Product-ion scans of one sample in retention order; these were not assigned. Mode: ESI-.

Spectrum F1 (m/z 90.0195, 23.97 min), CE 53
54.9173 100

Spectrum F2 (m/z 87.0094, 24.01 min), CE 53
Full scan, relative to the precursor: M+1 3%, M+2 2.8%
54.0081 13
58.9940 13
61.0430 14
64.9942 17
65.9876 15
68.0363 15
69.0226 19
72.9124 15
87.0092 100

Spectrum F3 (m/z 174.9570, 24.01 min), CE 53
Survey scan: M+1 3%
79.9966 15
90.9721 41
110.8579 18
118.9677 100
146.9623 72
165.0447 17

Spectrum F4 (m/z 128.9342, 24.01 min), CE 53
66.9877 51
84.9440 100
88.4072 64
93.0972 58
105.1973 57
115.7171 62

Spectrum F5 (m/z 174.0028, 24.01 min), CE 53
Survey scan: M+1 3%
61.9883 100
91.2989 6
101.9839 8
102.2490 6
105.2006 6
112.0199 5
149.2411 6

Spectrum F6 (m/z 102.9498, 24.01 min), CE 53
59.0137 100
63.8866 26
73.0297 59

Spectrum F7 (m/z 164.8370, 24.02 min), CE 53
64.6622 91
69.2235 96
76.6810 99
79.2311 96
89.5384 100
91.2277 87
97.3757 97
117.6391 98
122.9136 97
141.4807 96

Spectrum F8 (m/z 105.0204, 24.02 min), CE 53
54.4950 80
55.0960 73
57.0666 78
59.9895 89
70.6465 82
74.0913 86
93.3460 100

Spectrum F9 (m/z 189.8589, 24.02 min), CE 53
71.7160 76
78.7795 83
105.1208 83
132.9259 80
135.5392 97
169.8920 100

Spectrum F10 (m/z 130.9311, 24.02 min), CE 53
51.0565 77
56.3328 79
57.4792 75
79.5673 83
85.0663 98
86.3679 86
97.6642 92
107.0030 100
109.2356 89

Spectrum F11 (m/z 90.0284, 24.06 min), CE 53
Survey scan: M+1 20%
52.0782 4
58.8406 5
61.5859 5
66.5508 6
90.0285 100

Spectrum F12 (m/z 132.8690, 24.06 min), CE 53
89.9172 9
103.0381 7
107.9293 8
132.8692 100

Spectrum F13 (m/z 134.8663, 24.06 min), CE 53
51.2509 5
56.1465 6
61.9977 5
73.7815 6
100.6584 6
113.6877 6
134.8667 100

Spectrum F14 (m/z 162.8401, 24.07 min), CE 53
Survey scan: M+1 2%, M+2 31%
76.0952 16
106.0268 18
123.9189 24
162.8400 100

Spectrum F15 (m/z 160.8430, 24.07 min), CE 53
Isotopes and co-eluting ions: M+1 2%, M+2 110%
68.8948 16
128.0137 18
132.8387 16
138.0341 17
160.8435 100

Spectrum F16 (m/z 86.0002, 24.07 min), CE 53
50.4312 37
62.4735 35
74.5435 35
77.4566 39
86.0000 100

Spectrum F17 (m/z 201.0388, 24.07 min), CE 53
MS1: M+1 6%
52.6352 26
56.0922 31
71.1758 32
71.5730 33
78.3468 29
89.0251 100
90.5660 34
115.3230 38
143.5623 35
149.5931 32

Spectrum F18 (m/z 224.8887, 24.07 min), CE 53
64.5244 81
66.6747 89
68.8260 97
69.9846 88
117.7362 100

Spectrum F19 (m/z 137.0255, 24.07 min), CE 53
66.0039 16
93.0354 100
137.0264 23

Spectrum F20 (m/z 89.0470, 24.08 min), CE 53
71.0140 100
72.9933 16
87.0093 58

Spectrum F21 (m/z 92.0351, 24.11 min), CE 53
68.8726 4
74.1749 4
76.5569 5
92.0353 100

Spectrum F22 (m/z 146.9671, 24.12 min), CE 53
61.9882 100
87.9260 7
89.0252 8
99.8672 5
102.9501 6
116.1353 5
135.9023 5

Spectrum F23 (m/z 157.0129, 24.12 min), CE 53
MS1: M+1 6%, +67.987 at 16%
51.7533 11
54.8884 14
62.5186 15
89.0250 100
113.0730 13
149.2014 13

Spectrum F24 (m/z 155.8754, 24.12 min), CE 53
52.0505 10
57.9757 100
141.9560 14
155.8758 21

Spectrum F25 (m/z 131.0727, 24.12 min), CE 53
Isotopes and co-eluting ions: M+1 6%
85.0664 100
114.0868 57
123.9902 71
131.0730 83

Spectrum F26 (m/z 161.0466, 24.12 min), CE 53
73.0298 95
126.0508 100
132.0393 98

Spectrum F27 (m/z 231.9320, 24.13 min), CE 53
69.4185 78
131.4000 97
158.4041 96
164.0732 100
198.9776 84
200.5137 96

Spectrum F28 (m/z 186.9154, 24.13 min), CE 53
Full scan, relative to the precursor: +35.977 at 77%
51.4195 76
57.2120 86
66.3105 90
76.0634 100
83.5366 89
87.0960 91
97.1057 97

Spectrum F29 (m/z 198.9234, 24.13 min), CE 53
50.3616 61
55.3311 65
57.0305 65
57.3398 72
67.8423 77
110.3403 92
112.1535 94
121.0052 100

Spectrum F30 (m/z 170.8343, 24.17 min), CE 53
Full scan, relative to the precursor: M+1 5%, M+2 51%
54.7281 13
59.7384 16
118.1029 14
141.4301 16
170.8344 100

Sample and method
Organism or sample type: Rattus norvegicus
Acquired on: Thermo Q Exactive Orbitrap
Study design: Untargeted serum metabolomics of rats tested the effect of chronic social isolation, a depression model, and of chronic fluoxetine treatment. Group-housed control and isolated rats received fluoxetine or saline vehicle for 3 weeks.
Sample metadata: treatment: fluoxetine; material: serum; time: 3 weeks treatment; dose: 15 mg/kg/day; health: control (group housed)
Dataset: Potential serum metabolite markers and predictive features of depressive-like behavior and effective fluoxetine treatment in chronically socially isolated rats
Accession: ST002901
